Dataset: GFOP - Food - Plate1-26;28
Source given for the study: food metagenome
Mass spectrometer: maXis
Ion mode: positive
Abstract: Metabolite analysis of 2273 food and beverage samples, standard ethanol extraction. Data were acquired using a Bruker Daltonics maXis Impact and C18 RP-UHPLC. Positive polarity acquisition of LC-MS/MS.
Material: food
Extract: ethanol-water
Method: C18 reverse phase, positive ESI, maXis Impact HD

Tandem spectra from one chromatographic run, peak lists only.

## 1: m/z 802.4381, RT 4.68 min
**Major [>40%]** 230.1068 296.1882 331.1514 471.3148
**Moderate [10-40%]** 119.0784 169.1289 197.1228 226.1485 342.1712 395.2535 397.2336 549.3066 583.3069 725.3985

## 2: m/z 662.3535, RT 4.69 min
**Major [>40%]** 245.1061
**Moderate [10-40%]** 246.1084 298.1673 342.1717 397.2323 455.2515 496.2981 583.3065
**Minor [<10%]** 199.1026 296.1879 297.1778 398.2368 497.3025 584.3088

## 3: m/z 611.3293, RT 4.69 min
**Major [>40%]** 245.1063
**Moderate [10-40%]** 169.1280 197.1232 246.1082 296.1881 342.1706 395.2538 455.2516 583.3079
**Minor [<10%]** 355.1503 427.2605 472.2779 492.3017 584.3090

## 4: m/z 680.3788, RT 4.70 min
**Major [>40%]** 228.1276 229.1470 341.2079
**Moderate [10-40%]** 86.0950 227.1685 311.1627 339.1565 342.2152 454.2884
**Minor [<10%]** 199.1762 230.1510 313.2140 326.2340 426.2946

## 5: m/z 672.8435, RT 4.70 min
**Major [>40%]** 245.1060 298.1658
**Moderate [10-40%]** 120.0754 129.0986 136.0730 169.1268 171.1098 197.1226 199.1015 296.1885 397.2314 455.2540 473.2682 496.3000

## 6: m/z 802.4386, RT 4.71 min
**Major [>40%]** 197.1230 226.1481 230.1066 296.1878 331.1523 471.3160
**Moderate [10-40%]** 119.0785 129.0986 227.0965 314.1615 395.2541 397.2341 549.3105 583.3076

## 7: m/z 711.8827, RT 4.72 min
**Major [>40%]** 227.0961 230.1065 296.1883 331.1525 342.1712 455.2535 583.3080 698.3669 699.3713
**Moderate [10-40%]** 116.0677 197.1231 226.1118 395.2542 707.3895

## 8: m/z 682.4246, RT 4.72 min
**Major [>40%]** 228.1278 229.1469 341.2082
**Moderate [10-40%]** 86.0947 199.1747 227.1690 326.2328 342.2173 454.2903 473.2623
**Minor [<10%]** 120.0775 129.1001 136.0724 217.1259

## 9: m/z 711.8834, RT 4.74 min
**Major [>40%]** 116.0675 197.1224 226.1124 227.0973 230.1065 296.1885 331.1522 342.1719 455.2532 583.3090 698.3676 699.3710
**Moderate [10-40%]** 584.3109 626.3321

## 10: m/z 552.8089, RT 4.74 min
**Major [>40%]** 136.0718 193.0916
**Moderate [10-40%]** 86.0948 194.0942 215.1324 221.0859 258.0998 271.1692 288.1950 371.1813 401.2764 514.3556
**Minor [<10%]** 137.0746 243.1273

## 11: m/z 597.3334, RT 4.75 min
**Major [>40%]** 116.0677 226.1123 227.0964 298.1682 342.1715 397.2335 496.2990
**Moderate [10-40%]** 197.1227 296.1884 297.1802 455.2539 497.3036 583.3082 593.3521

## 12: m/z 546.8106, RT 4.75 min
**Major [>40%]** 116.0676 169.1288 197.1228 226.1121 227.0971 296.1887 342.1722 395.2549
**Moderate [10-40%]** 120.0775 245.1214 295.1803 427.2578 455.2527 492.3045

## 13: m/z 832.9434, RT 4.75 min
**Major [>40%]** 245.1067
**Moderate [10-40%]** 246.1095 282.1257 316.1093 444.2352 455.2516 583.3051 584.3115 827.4047 828.4118 829.4181
**Minor [<10%]** 129.0980 646.8719 647.3380

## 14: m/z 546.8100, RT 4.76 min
**Major [>40%]** 116.0674 169.1283 197.1224 227.0961 296.1879 342.1711 395.2535
**Moderate [10-40%]** 86.0947 120.0773 226.1122 245.1218 427.2584 455.2516 492.3033

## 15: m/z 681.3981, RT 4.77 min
**Major [>40%]** 169.1286 197.1227 681.3992
**Moderate [10-40%]** 170.1316 183.1440 211.1379 310.2038 342.2282 510.7877 559.3124 615.8539
**Minor [<10%]** 70.0649 198.1259 367.2225

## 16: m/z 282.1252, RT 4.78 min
**Major [>40%]** 151.0344 152.1026 236.1210
**Moderate [10-40%]** 110.0571 152.0667 153.1061 154.0450 178.0815 194.1126 196.0902 198.1062 237.1255 282.1249
**Minor [<10%]** 136.0344

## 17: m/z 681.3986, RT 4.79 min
**Major [>40%]** 169.1284 197.1226 681.3984
**Moderate [10-40%]** 70.0647 170.1318 183.1438 185.1593 211.1377 310.2033 342.2284 510.7884 559.3123
**Minor [<10%]** 367.2238 511.2898

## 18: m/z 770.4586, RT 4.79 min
**Major [>40%]** 473.2622
**Moderate [10-40%]** 376.2125 474.2651
**Minor [<10%]** 171.1445 197.1228 199.1384 245.1209 279.1618 342.1711 360.1820 377.2157 475.2679 572.3271 770.4584

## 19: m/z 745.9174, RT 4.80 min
**Major [>40%]** 155.0770 183.1440 211.1377 324.2185 441.2945 442.2971 742.4282 743.4319
**Moderate [10-40%]** 169.1288 231.1629 342.2289 399.1911 625.3533 745.9180

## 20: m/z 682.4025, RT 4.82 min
**Major [>40%]** 86.0944 169.1277 183.1427 185.1585 197.1216 213.1526 231.1625 510.7854 511.2866
**Moderate [10-40%]** 211.1368 404.7135 461.2539 462.2603 567.3258

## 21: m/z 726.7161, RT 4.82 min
**Major [>40%]** 197.1217 230.1060 244.1572 296.1861 331.1506 583.3034
**Moderate [10-40%]** 169.1281 227.0949 340.1723 342.1696 395.2528 435.7260 455.2494 626.3304

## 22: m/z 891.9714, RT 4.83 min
**Major [>40%]** 136.0709 292.1191 342.2277 421.1579 891.9705
**Moderate [10-40%]** 169.1282 181.0912 197.1219 275.0934 293.1225 422.1610 681.3948 681.8969 730.3519

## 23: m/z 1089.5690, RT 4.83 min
**Major [>40%]** 296.1870 626.3298 725.3942 726.3973 1089.5697
**Moderate [10-40%]** 230.1061 331.1497 395.2519 496.2968 527.2648 608.3214 707.3843 726.8748 727.3788

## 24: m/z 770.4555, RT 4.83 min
**Major [>40%]** 473.2595
**Moderate [10-40%]** 376.2107 474.2625
**Minor [<10%]** 171.1426 199.1370 217.1259 245.1193 279.1616 324.1713 342.1697 475.2657 572.3233 647.3285 770.4543

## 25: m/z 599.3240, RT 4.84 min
**Major [>40%]** 230.1044 473.2572
**Moderate [10-40%]** 119.0775 120.0764 169.1268 197.1208 217.1251 245.1185 279.1595 296.1849 331.1484 376.2089 395.2511 474.2614

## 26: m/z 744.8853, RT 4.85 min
**Major [>40%]** 169.1270 229.1458 338.1219 409.1927 437.1869
**Moderate [10-40%]** 70.0642 197.1210 199.1004 227.0932 230.1493 438.1895 550.2656 624.8528 625.3540

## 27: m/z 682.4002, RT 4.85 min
**Major [>40%]** 86.0934 183.1417 185.1580 211.1360 231.1616 510.7852 511.2847
**Moderate [10-40%]** 213.1516 404.7127 441.2904 461.7537 462.2585 567.3245 567.8236

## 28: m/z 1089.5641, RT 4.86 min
**Major [>40%]** 230.1050 296.1852 331.1489 395.2507 626.3280 725.3900 1089.5564
**Moderate [10-40%]** 473.2563 496.2928 527.2609 707.3803 726.3958 726.8708 727.3762

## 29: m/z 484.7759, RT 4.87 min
**Major [>40%]** 298.1645 397.2294
**Moderate [10-40%]** 70.0639 120.0763 132.0962 169.1271 171.1061 197.1204 199.1004 280.1557 296.1853 299.1673 369.2357 398.2323

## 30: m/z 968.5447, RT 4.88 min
**Major [>40%]** 473.2579
**Moderate [10-40%]** 397.2296 474.2610 496.2941 968.5443
**Minor [<10%]** 298.1649 376.2090 398.2326 468.3003 475.2630 478.2840 497.2972 572.3224 593.3433

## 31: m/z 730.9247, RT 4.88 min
**Major [>40%]** 169.1269 197.1207 730.9247
**Moderate [10-40%]** 231.1613 310.2011 441.2903 510.7838 511.2850 559.3073 559.8090 615.8475 616.3486 672.3869 672.8892

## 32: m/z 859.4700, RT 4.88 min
**Major [>40%]** 169.1273 197.1213 230.1044 258.0986 441.2906 730.9260 731.4262 850.4641 850.9664 859.4695
**Moderate [10-40%]** 231.1607 240.0879 437.1857 615.8468

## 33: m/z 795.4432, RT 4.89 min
**Major [>40%]** 231.1613 795.4434
**Moderate [10-40%]** 183.1422 199.1001 209.0843 211.1356 227.0936 280.1549 326.1585 393.2338 421.2278 439.2381 441.2903 680.3666

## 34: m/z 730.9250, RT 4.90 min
**Major [>40%]** 169.1270 197.1210 730.9246
**Moderate [10-40%]** 211.1359 231.1614 310.2011 510.7839 511.2848 559.3086 559.8088 615.8477 616.3491 672.3880 672.8891

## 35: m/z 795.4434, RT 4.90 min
**Major [>40%]** 231.1615 280.1545 441.2901 795.4427
**Moderate [10-40%]** 183.1423 199.1006 209.0839 211.1363 227.0940 308.1484 326.1588 393.2347 421.2282 439.2390

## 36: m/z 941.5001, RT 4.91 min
**Major [>40%]** 292.1180 421.1558 941.4999
**Moderate [10-40%]** 136.0706 181.0903 441.2903 617.2689 730.3496 730.9245 731.4254 825.9216 826.4222 882.4617 882.9635

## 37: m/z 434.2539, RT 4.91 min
**Major [>40%]** 169.1273 197.1206 296.1852 395.2504
**Moderate [10-40%]** 70.0638 120.0763 184.1319 198.1247 294.1695 297.1888 367.2552 393.2331 396.2526
**Minor [<10%]** 132.0969

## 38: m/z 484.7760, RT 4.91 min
**Major [>40%]** 169.1270 197.1205 298.1655 397.2300
**Moderate [10-40%]** 70.0639 86.0939 120.0767 136.0719 171.1059 199.1004 296.1877 299.1693 369.2368 398.2317

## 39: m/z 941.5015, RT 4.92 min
**Major [>40%]** 292.1183 421.1564 941.5013
**Moderate [10-40%]** 136.0707 181.0905 231.1616 441.2909 617.2704 730.3505 730.9256 731.4273 825.9230 826.4232 882.4623

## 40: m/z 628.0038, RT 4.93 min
**Major [>40%]** 136.0707 181.0906 231.1619 292.1181
**Moderate [10-40%]** 70.0639 86.0942 169.1275 183.1427 197.1215 258.0983 275.0922 293.1205 421.1574 617.2752

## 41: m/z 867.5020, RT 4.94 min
**Major [>40%]** 473.2584
**Moderate [10-40%]** 197.1211 296.1856 395.2509 474.2623 867.5007
**Minor [<10%]** 169.1270 297.1883 367.2589 376.2083 396.2542 475.2645 492.3012 572.3237

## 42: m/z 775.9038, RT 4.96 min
**Major [>40%]** 136.0703 185.1582 647.3298
**Moderate [10-40%]** 70.0639 120.0769 213.1497 217.1259 226.1111 227.0933 243.1257 244.0835 245.1195 324.1706 543.2924

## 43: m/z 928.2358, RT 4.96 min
**Major [>40%]** 245.1051 341.1694
**Moderate [10-40%]** 120.0768 227.0946 244.1195 278.1387 326.1605 342.1727 395.2133 489.2185 491.2317 526.2509 560.2511 673.3143

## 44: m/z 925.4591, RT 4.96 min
**Major [>40%]** 244.1198 245.1054 341.1705
**Moderate [10-40%]** 183.1438 217.1255 227.0950 296.1516 326.1597 342.1711 395.2158 489.2170 491.2332 526.2520 673.3126

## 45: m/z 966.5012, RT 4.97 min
**Major [>40%]** 244.1200 278.1399 296.1501 323.1597 395.2148 524.3010 526.2519 673.3150 813.1156 813.4484
**Moderate [10-40%]** 183.1424 813.7818 825.7443 826.0765

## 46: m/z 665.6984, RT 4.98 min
**Major [>40%]** 86.0942 136.0706 169.1279 231.1618 249.1514 258.0990 277.1449 292.1191 405.1992 534.2362
**Moderate [10-40%]** 101.0677 183.1436 197.1217 230.1046

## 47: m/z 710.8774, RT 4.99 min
**Major [>40%]** 227.0945
**Moderate [10-40%]** 70.0649 129.0981 136.0704 199.1008 217.1257 226.1470 265.1454 298.1621 326.1603 392.2358 491.2331 615.3733 686.4138

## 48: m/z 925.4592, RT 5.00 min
**Major [>40%]** 244.1208 341.1705
**Moderate [10-40%]** 120.0769 136.0714 169.1271 183.1424 197.1206 226.1470 227.0946 342.1727 526.2487 673.3134 793.4307 842.4559

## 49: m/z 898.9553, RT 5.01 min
**Major [>40%]** 227.0943 489.2202 583.3031 707.3840 725.3931
**Moderate [10-40%]** 230.1050 296.1860 331.1492 340.1742 395.2512 455.2493 584.3058 626.3292 726.3964

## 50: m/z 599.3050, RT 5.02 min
**Major [>40%]** 150.0530 197.1211 199.0999 227.0944 230.1053 245.1194 296.1849 331.1493 342.1704 455.2490 583.3008
**Moderate [10-40%]** 86.0951 169.1270 584.3081

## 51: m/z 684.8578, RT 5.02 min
**Major [>40%]** 136.0707
**Moderate [10-40%]** 86.0947 101.0677 129.0977 183.1432 199.1358 227.0931 240.1246 249.1514 288.1922 401.2740 514.3558 583.3021 642.4085

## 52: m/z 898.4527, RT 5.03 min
**Major [>40%]** 227.0945 230.1049 296.1860 489.2200 583.3029 626.3275 707.3823 725.3924 726.3954
**Moderate [10-40%]** 331.1495 340.1738 395.2515 455.2482 584.3062

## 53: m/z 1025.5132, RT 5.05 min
**Major [>40%]** 323.1590 392.1797 526.2501 640.3442 673.3126
**Moderate [10-40%]** 395.2143 410.1880 491.2432 532.7452 533.2477 582.2767 641.3476 929.4660 1022.0401

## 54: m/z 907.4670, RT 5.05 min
**Major [>40%]** 183.1429 197.1214 226.1096 226.1456 227.0940 230.1036 244.1201 245.1203 296.1859 314.1602 489.2202 583.3007 725.3917 877.7874

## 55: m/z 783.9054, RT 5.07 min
**Major [>40%]** 199.1002 227.0944 397.2316 489.2201 496.2947 583.3017
**Moderate [10-40%]** 197.1216 226.1101 244.1185 263.1322 298.1645 340.1752 455.2477 584.3062

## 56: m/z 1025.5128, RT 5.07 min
**Major [>40%]** 323.1594 640.3438 673.3128
**Moderate [10-40%]** 183.1433 278.1404 392.1793 395.2127 410.1902 491.2429 526.2513 532.7474 533.2858 641.3462 929.4695

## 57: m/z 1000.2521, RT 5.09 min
**Major [>40%]** 136.0710 231.1620 323.1606 640.3439 673.3132
**Moderate [10-40%]** 169.1272 183.1432 392.1796 395.2149 526.2513 532.7462 641.3464 895.7881 995.5377

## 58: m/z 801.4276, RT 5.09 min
**Major [>40%]** 169.1277 183.1431 338.1229 342.2274 409.1946 437.1877
**Moderate [10-40%]** 70.0643 197.1216 201.1170 211.1368 244.1200 410.1948 438.1910 550.2663

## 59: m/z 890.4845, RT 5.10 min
**Major [>40%]** 136.0719 169.1280 183.1431 197.1223 231.1624 244.1204 524.3002 652.3561 725.8870 726.3876 782.4268 782.9284 838.9677 839.4687

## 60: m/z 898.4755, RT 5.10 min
**Major [>40%]** 136.0702 169.1279 197.1214 231.1627 668.3406 668.8413 741.8700 742.3727 798.4131 798.9134 799.4131 854.9517 855.4536 855.9546
